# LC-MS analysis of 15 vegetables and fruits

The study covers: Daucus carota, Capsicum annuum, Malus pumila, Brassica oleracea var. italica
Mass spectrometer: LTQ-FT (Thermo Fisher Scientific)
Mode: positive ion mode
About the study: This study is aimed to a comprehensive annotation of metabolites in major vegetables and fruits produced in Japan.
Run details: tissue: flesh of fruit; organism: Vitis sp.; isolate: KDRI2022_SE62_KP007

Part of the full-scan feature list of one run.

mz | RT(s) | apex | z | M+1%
227.982 | 3834 | 4.9e3 | - | -
250.210 | 3837 | 4.0e3 | - | -
614.740 | 3840 | 2.0e4 | - | -
378.247 | 3848 | 6.3e3 | - | -
397.236 | 3855 | 9.3e3 | - | -
224.011 | 3863 | 6.0e3 | - | -
383.204 | 3863 | 5.4e3 | - | -
562.071 | 3866 | 8.5e3 | - | -
671.963 | 3871 | 2.0e4 | - | -
612.646 | 3871 | 2.0e4 | - | -
843.096 | 3871 | 1.9e4 | - | -
615.792 | 3871 | 1.3e4 | - | -
688.518 | 3874 | 1.6e4 | - | -
962.242 | 3874 | 1.5e4 | - | -
967.416 | 3874 | 1.3e4 | - | -
847.064 | 3874 | 7.3e3 | - | -
1124.117 | 3881 | 8.2e3 | - | -
363.292 | 3890 | 4.9e3 | - | -
381.188 | 3898 | 4.3e3 | - | -
414.041 | 3905 | 5.3e3 | - | -
613.691 | 3909 | 1.4e4 | - | -
396.223 | 3909 | 4.0e3 | - | -
614.741 | 3916 | 2.2e4 | - | -
459.487 | 3916 | 1.2e4 | - | -
847.077 | 3916 | 8.0e3 | - | -
382.246 | 3916 | 6.6e3 | - | -
747.087 | 3919 | 1.9e4 | - | -
845.083 | 3919 | 4.5e3 | - | -
345.282 | 3924 | 8.6e3 | - | -
959.672 | 3934 | 9.5e3 | - | -
215.127 | 3937 | 9.5e3 | - | -
343.295 | 3944 | 2.0e4 | - | -
1120.621 | 3944 | 7.5e3 | - | -
243.178 | 3954 | 2.8e3 | - | -
846.074 | 3958 | 8.4e3 | - | -
224.011 | 3965 | 6.0e3 | - | -
385.187 | 3972 | 4.8e3 | - | -
441.209 | 3977 | 1.5e4 | - | -
436.254 | 3977 | 7.5e3 | - | -
396.221 | 3977 | 4.3e3 | - | -
562.953 | 3997 | 7.7e3 | - | -
414.045 | 3997 | 5.5e3 | - | -
750.205 | 4001 | 2.1e4 | - | -
964.826 | 4001 | 1.6e4 | - | -
748.641 | 4001 | 1.5e4 | - | -
1124.108 | 4001 | 9.7e3 | - | -
670.708 | 4001 | 6.8e3 | - | -
239.211 | 4001 | 6.4e3 | - | -
839.168 | 4006 | 8.1e3 | - | -
342.254 | 4009 | 6.4e3 | - | -
216.123 | 4013 | 5.9e3 | - | -
325.111 | 4016 | 9.8e3 | - | -
397.236 | 4020 | 1.1e4 | - | -
363.291 | 4020 | 4.7e3 | - | -
376.229 | 4020 | 4.3e3 | - | -
751.772 | 4024 | 9.7e3 | - | -
396.228 | 4024 | 4.4e3 | - | -
749.428 | 4029 | 5.7e3 | - | -
411.199 | 4029 | 4.6e3 | - | -
392.285 | 4035 | 7.3e3 | - | -
199.987 | 4039 | 5.6e3 | - | -
959.678 | 4042 | 8.7e3 | - | -
562.954 | 4042 | 6.3e3 | - | -
357.245 | 4046 | 1.5e4 | - | -
413.233 | 4046 | 6.3e3 | - | -
846.076 | 4049 | 7.7e3 | - | -
380.229 | 4052 | 5.7e3 | - | -
239.212 | 4052 | 5.3e3 | - | -
258.279 | 4064 | 1.3e4 | - | -
355.229 | 4068 | 1.4e4 | - | -
964.823 | 4072 | 1.4e4 | - | -
318.300 | 4083 | 2.2e4 | - | -
962.246 | 4087 | 1.4e4 | - | -
839.160 | 4087 | 8.5e3 | - | -
441.213 | 4091 | 5.0e3 | - | -
279.158 | 4095 | 2.9e3 | - | -
397.225 | 4099 | 9.4e3 | - | -
382.246 | 4099 | 7.2e3 | - | -
327.208 | 4103 | 3.4e3 | - | -
750.204 | 4107 | 1.9e4 | - | -
383.203 | 4110 | 6.1e3 | - | -
385.182 | 4114 | 6.4e3 | - | -
295.226 | 4121 | 4.1e3 | - | -
613.692 | 4124 | 1.0e4 | - | -
342.254 | 4124 | 5.8e3 | - | -
411.199 | 4128 | 7.2e3 | - | -
297.243 | 4128 | 4.9e3 | - | -
325.113 | 4139 | 1.2e4 | - | -
1124.104 | 4139 | 7.6e3 | - | -
396.223 | 4143 | 6.2e3 | - | -
395.222 | 4146 | 1.0e4 | - | -
342.252 | 4146 | 7.4e3 | - | -
216.123 | 4146 | 6.4e3 | - | -
316.285 | 4146 | 5.1e3 | - | -
369.226 | 4146 | 4.9e3 | - | -
843.097 | 4150 | 1.9e4 | - | -
361.280 | 4150 | 5.1e3 | - | -
311.221 | 4150 | 4.3e3 | - | -
748.643 | 4153 | 1.5e4 | - | -
966.110 | 4156 | 8.0e3 | - | -
964.823 | 4163 | 1.5e4 | - | -
397.230 | 4163 | 1.0e4 | - | -
959.678 | 4166 | 1.1e4 | - | -
839.160 | 4166 | 8.1e3 | - | -
382.245 | 4166 | 8.0e3 | - | -
749.431 | 4166 | 5.5e3 | - | -
846.070 | 4170 | 8.4e3 | - | -
392.289 | 4170 | 4.2e3 | - | -
847.066 | 4181 | 8.2e3 | - | -
758.570 | 4181 | 5.6e3 | - | -
243.177 | 4186 | 4.1e3 | - | -
512.278 | 4189 | 5.2e3 | - | -
199.988 | 4192 | 8.0e3 | - | -
271.207 | 4192 | 5.3e3 | - | -
383.202 | 4192 | 5.0e3 | - | -
369.188 | 4192 | 4.7e3 | - | -
246.133 | 4192 | 4.6e3 | - | -
964.828 | 4205 | 1.5e4 | - | -
414.046 | 4205 | 7.9e3 | - | -
325.210 | 4205 | 6.8e3 | - | -
239.212 | 4205 | 5.2e3 | - | -
612.646 | 4209 | 1.9e4 | - | -
843.096 | 4209 | 1.9e4 | - | -
1124.116 | 4209 | 1.0e4 | - | -
266.232 | 4216 | 5.9e3 | - | -
378.248 | 4216 | 5.0e3 | - | -
229.179 | 4219 | 1.1e4 | - | -
615.793 | 4222 | 1.2e4 | - | -
250.177 | 4222 | 1.0e4 | - | -
397.218 | 4225 | 1.1e4 | - | -
513.268 | 4225 | 3.8e3 | - | -
329.286 | 4233 | 5.0e3 | - | -
360.263 | 4233 | 3.1e3 | - | -
959.677 | 4238 | 1.1e4 | - | -
390.267 | 4238 | 7.5e3 | - | -
962.240 | 4242 | 1.4e4 | - | -
373.240 | 4242 | 8.8e3 | - | -
311.221 | 4247 | 6.3e3 | - | -
243.177 | 4250 | 3.8e3 | - | -
747.088 | 4258 | 2.1e4 | - | -
396.221 | 4258 | 4.5e3 | - | -
359.261 | 4261 | 1.8e4 | - | -
363.292 | 4261 | 6.0e3 | - | -
613.690 | 4265 | 1.3e4 | - | -
410.308 | 4269 | 2.2e4 | - | -
1124.101 | 4269 | 8.1e3 | - | -
459.223 | 4269 | 4.8e3 | - | -
344.269 | 4273 | 9.6e3 | - | -
397.218 | 4273 | 9.1e3 | - | -
339.235 | 4273 | 4.5e3 | - | -
297.243 | 4277 | 7.1e3 | - | -
411.196 | 4277 | 6.0e3 | - | -
351.216 | 4277 | 3.7e3 | - | -
408.276 | 4282 | 6.0e3 | - | -
413.234 | 4286 | 7.6e3 | - | -
363.295 | 4286 | 5.0e3 | - | -
748.643 | 4290 | 1.5e4 | - | -
967.420 | 4290 | 1.5e4 | - | -
847.068 | 4290 | 1.0e4 | - | -
295.226 | 4290 | 5.4e3 | - | -
258.279 | 4293 | 2.1e4 | - | -
396.222 | 4293 | 3.9e3 | - | -
677.377 | 4296 | 1.7e4 | - | -
694.399 | 4296 | 1.6e4 | - | -
328.274 | 4296 | 9.7e3 | - | -
381.183 | 4296 | 3.5e3 | - | -
758.564 | 4299 | 7.0e3 | - | -
325.213 | 4299 | 5.8e3 | - | -
342.253 | 4302 | 9.8e3 | - | -
569.257 | 4306 | 9.7e3 | - | -
397.220 | 4306 | 7.8e3 | - | -
271.208 | 4306 | 3.7e3 | - | -
363.289 | 4310 | 6.5e3 | - | -
311.223 | 4310 | 5.8e3 | - | -
383.258 | 4314 | 1.2e4 | - | -
216.123 | 4314 | 5.8e3 | - | -
382.245 | 4319 | 6.7e3 | - | -
383.203 | 4322 | 4.1e3 | - | -
376.287 | 4324 | 1.3e4 | - | -
613.693 | 4330 | 1.1e4 | - | -
246.134 | 4330 | 5.9e3 | - | -
325.256 | 4337 | 8.0e3 | - | -
964.830 | 4339 | 1.8e4 | - | -
512.269 | 4339 | 5.8e3 | - | -
748.642 | 4343 | 2.0e4 | - | -
602.294 | 4343 | 1.2e4 | - | -
847.062 | 4343 | 1.1e4 | - | -
267.123 | 4346 | 1.9e4 | - | -
285.133 | 4346 | 1.5e4 | - | -
502.243 | 4346 | 1.1e4 | - | -
392.286 | 4346 | 4.8e3 | - | -
471.248 | 4349 | 8.7e3 | - | -
311.221 | 4349 | 6.3e3 | - | -
294.264 | 4352 | 1.5e4 | - | -
758.557 | 4363 | 1.0e4 | - | -
381.243 | 4366 | 1.9e4 | - | -
345.281 | 4366 | 1.5e4 | - | -
391.284 | 4415 | 2.0e4 | - | -
397.219 | 4439 | 9.2e3 | - | -
959.675 | 4444 | 1.2e4 | - | -
843.097 | 4448 | 2.1e4 | - | -
387.180 | 4448 | 1.8e4 | - | -
839.156 | 4448 | 9.1e3 | - | -
1122.349 | 4452 | 6.5e3 | - | -
964.820 | 4455 | 1.5e4 | - | -
239.211 | 4455 | 6.0e3 | - | -
207.159 | 4470 | 7.6e3 | - | -
494.295 | 4477 | 4.2e3 | - | -
323.240 | 4482 | 6.2e3 | - | -
614.288 | 4486 | 1.9e4 | - | -
962.245 | 4493 | 1.4e4 | - | -
250.209 | 4493 | 6.1e3 | - | -
839.165 | 4500 | 9.3e3 | - | -
959.680 | 4504 | 1.1e4 | - | -
846.074 | 4504 | 9.8e3 | - | -
196.017 | 4504 | 4.2e3 | - | -
751.776 | 4508 | 1.1e4 | - | -
750.993 | 4508 | 7.5e3 | - | -
295.227 | 4512 | 6.1e3 | - | -
505.162 | 4516 | 3.4e3 | - | -
512.276 | 4524 | 8.5e3 | - | -
747.088 | 4527 | 2.0e4 | - | -
847.061 | 4531 | 8.8e3 | - | -
1124.116 | 4531 | 8.7e3 | - | -
373.241 | 4534 | 7.9e3 | - | -
369.226 | 4541 | 4.6e3 | - | -
967.412 | 4545 | 1.4e4 | - | -
257.192 | 4545 | 6.6e3 | - | -
512.274 | 4545 | 6.4e3 | - | -
346.283 | 4545 | 4.1e3 | - | -
701.370 | 4552 | 1.2e4 | - | -
355.229 | 4552 | 9.5e3 | - | -
402.357 | 4555 | 1.8e4 | - | -
748.643 | 4555 | 1.6e4 | - | -
670.707 | 4555 | 5.9e3 | - | -
363.291 | 4564 | 7.7e3 | - | -
750.205 | 4567 | 2.1e4 | - | -
364.269 | 4567 | 8.0e3 | - | -
413.234 | 4571 | 6.3e3 | - | -
751.780 | 4579 | 9.3e3 | - | -
239.211 | 4579 | 5.9e3 | - | -
758.569 | 4582 | 1.5e4 | - | -
513.277 | 4584 | 5.6e3 | - | -
1124.120 | 4588 | 8.7e3 | - | -
325.114 | 4588 | 4.4e3 | - | -
512.272 | 4591 | 8.5e3 | - | -
610.565 | 4594 | 1.3e4 | - | -
360.262 | 4594 | 6.6e3 | - | -
346.284 | 4594 | 5.2e3 | - | -
843.095 | 4597 | 1.9e4 | - | -
959.683 | 4597 | 1.2e4 | - | -
468.306 | 4597 | 8.9e3 | - | -
562.953 | 4597 | 8.2e3 | - | -
749.420 | 4597 | 5.1e3 | - | -
327.008 | 4606 | 2.2e4 | - | -
329.005 | 4606 | 1.9e4 | - | -
295.226 | 4606 | 5.1e3 | - | -
216.122 | 4606 | 3.2e3 | - | -
361.278 | 4610 | 6.6e3 | - | -
377.290 | 4610 | 3.7e3 | - | -
438.339 | 4614 | 9.3e3 | - | -
331.001 | 4614 | 6.7e3 | - | -
360.262 | 4621 | 6.7e3 | - | -
250.209 | 4621 | 6.1e3 | - | -
325.110 | 4621 | 3.8e3 | - | -
364.272 | 4624 | 3.4e3 | - | -
964.824 | 4628 | 1.6e4 | - | -
846.070 | 4628 | 9.9e3 | - | -
967.422 | 4632 | 1.3e4 | - | -
346.257 | 4632 | 5.2e3 | - | -
413.235 | 4632 | 4.6e3 | - | -
610.568 | 4637 | 1.4e4 | - | -
759.575 | 4645 | 5.3e3 | - | -
1120.622 | 4648 | 9.3e3 | - | -
196.016 | 4648 | 4.0e3 | - | -
372.346 | 4651 | 1.4e4 | - | -
512.273 | 4651 | 8.9e3 | - | -
285.224 | 4654 | 4.8e3 | - | -
636.353 | 4658 | 1.2e4 | - | -
255.196 | 4658 | 6.4e3 | - | -
392.288 | 4658 | 5.3e3 | - | -
325.114 | 4661 | 4.1e3 | - | -
747.089 | 4664 | 2.0e4 | - | -
758.563 | 4664 | 1.3e4 | - | -
745.536 | 4664 | 8.5e3 | - | -
295.227 | 4679 | 6.2e3 | - | -
355.229 | 4685 | 1.1e4 | - | -
284.331 | 4690 | 1.8e4 | - | -
751.766 | 4690 | 8.2e3 | - | -
346.257 | 4690 | 6.0e3 | - | -
671.548 | 4690 | 4.3e3 | - | -
959.674 | 4694 | 1.1e4 | - | -
364.269 | 4694 | 8.3e3 | - | -
337.273 | 4697 | 9.7e3 | - | -
1124.114 | 4697 | 8.1e3 | - | -
346.286 | 4697 | 6.5e3 | - | -
612.647 | 4701 | 1.9e4 | - | -
289.121 | 4701 | 1.3e4 | - | -
847.057 | 4701 | 7.7e3 | - | -
843.097 | 4705 | 1.9e4 | - | -
325.255 | 4711 | 1.1e4 | - | -
562.072 | 4721 | 7.7e3 | - | -
361.278 | 4721 | 4.7e3 | - | -
369.224 | 4724 | 6.9e3 | - | -
198.185 | 4727 | 1.7e4 | - | -
408.274 | 4727 | 4.6e3 | - | -
377.288 | 4730 | 4.7e3 | - | -
671.964 | 4734 | 1.8e4 | - | -
283.263 | 4737 | 5.8e3 | - | -
299.239 | 4737 | 4.4e3 | - | -
789.746 | 4743 | 8.9e3 | - | -
285.224 | 4743 | 6.5e3 | - | -
390.302 | 4747 | 5.2e3 | - | -
785.580 | 4754 | 4.3e3 | - | -
562.952 | 4762 | 8.7e3 | - | -
759.574 | 4766 | 9.1e3 | - | -
452.251 | 4766 | 6.1e3 | - | -
959.671 | 4770 | 1.2e4 | - | -
346.259 | 4770 | 6.9e3 | - | -
299.240 | 4770 | 4.7e3 | - | -
293.211 | 4770 | 3.9e3 | - | -
962.245 | 4775 | 1.7e4 | - | -
397.218 | 4775 | 1.1e4 | - | -
314.341 | 4779 | 1.9e4 | - | -
964.822 | 4783 | 1.8e4 | - | -
508.309 | 4783 | 4.2e3 | - | -
383.259 | 4787 | 1.5e4 | - | -
615.790 | 4787 | 1.2e4 | - | -
287.047 | 4787 | 1.0e4 | - | -
676.590 | 4787 | 6.5e3 | - | -
392.286 | 4787 | 5.2e3 | - | -
839.161 | 4798 | 8.2e3 | - | -
346.283 | 4798 | 5.4e3 | - | -
360.263 | 4800 | 6.7e3 | - | -
671.546 | 4804 | 5.3e3 | - | -
748.643 | 4808 | 1.5e4 | - | -
271.209 | 4808 | 7.2e3 | - | -
313.237 | 4808 | 6.4e3 | - | -
339.235 | 4808 | 5.3e3 | - | -
343.040 | 4813 | 1.7e4 | - | -
345.035 | 4816 | 1.0e4 | - | -
311.221 | 4816 | 8.8e3 | - | -
392.281 | 4816 | 6.6e3 | - | -
195.087 | 4820 | 4.7e3 | - | -
670.711 | 4828 | 8.6e3 | - | -
357.246 | 4828 | 8.1e3 | - | -
239.211 | 4828 | 6.8e3 | - | -
436.255 | 4828 | 4.3e3 | - | -
611.602 | 4830 | 7.4e3 | - | -
784.591 | 4834 | 9.3e3 | - | -
967.418 | 4839 | 1.1e4 | - | -
785.593 | 4846 | 4.1e3 | - | -
674.906 | 4850 | 6.6e3 | - | -
512.275 | 4853 | 8.4e3 | - | -
846.071 | 4856 | 9.1e3 | - | -
325.211 | 4856 | 6.0e3 | - | -
295.227 | 4856 | 5.4e3 | - | -
490.372 | 4862 | 1.1e4 | - | -
377.290 | 4865 | 5.6e3 | - | -
494.297 | 4865 | 5.5e3 | - | -
674.482 | 4869 | 1.4e4 | - | -
512.270 | 4869 | 9.0e3 | - | -
750.993 | 4869 | 8.4e3 | - | -
959.678 | 4877 | 1.1e4 | - | -
639.557 | 4877 | 6.6e3 | - | -
967.412 | 4884 | 1.4e4 | - | -
747.091 | 4888 | 1.8e4 | - | -
839.169 | 4888 | 8.3e3 | - | -
613.692 | 4893 | 1.1e4 | - | -
382.245 | 4896 | 9.3e3 | - | -
283.263 | 4896 | 6.0e3 | - | -
671.963 | 4900 | 1.7e4 | - | -
747.865 | 4900 | 5.7e3 | - | -
676.594 | 4904 | 6.9e3 | - | -
239.211 | 4907 | 3.9e3 | - | -
512.274 | 4920 | 7.9e3 | - | -
639.551 | 4920 | 5.3e3 | - | -
436.255 | 4920 | 4.3e3 | - | -
614.034 | 4923 | 6.6e3 | - | -
329.288 | 4926 | 9.8e3 | - | -
675.328 | 4926 | 7.2e3 | - | -
784.582 | 4945 | 1.2e4 | - | -
959.683 | 4945 | 1.1e4 | - | -
217.180 | 4945 | 6.6e3 | - | -
454.271 | 4951 | 4.9e3 | - | -
357.242 | 4960 | 5.1e3 | - | -
653.525 | 4967 | 5.3e3 | - | -
510.291 | 4967 | 4.3e3 | - | -
436.254 | 4971 | 6.2e3 | - | -
962.244 | 4978 | 1.7e4 | - | -
1120.617 | 4978 | 7.9e3 | - | -
964.827 | 4982 | 1.6e4 | - | -
967.407 | 4982 | 1.1e4 | - | -
409.345 | 4982 | 4.4e3 | - | -
843.097 | 4985 | 1.8e4 | - | -
750.995 | 4989 | 6.4e3 | - | -
615.795 | 4993 | 1.1e4 | - | -
670.708 | 4993 | 9.2e3 | - | -
560.322 | 4993 | 7.4e3 | - | -
285.224 | 4993 | 5.8e3 | - | -
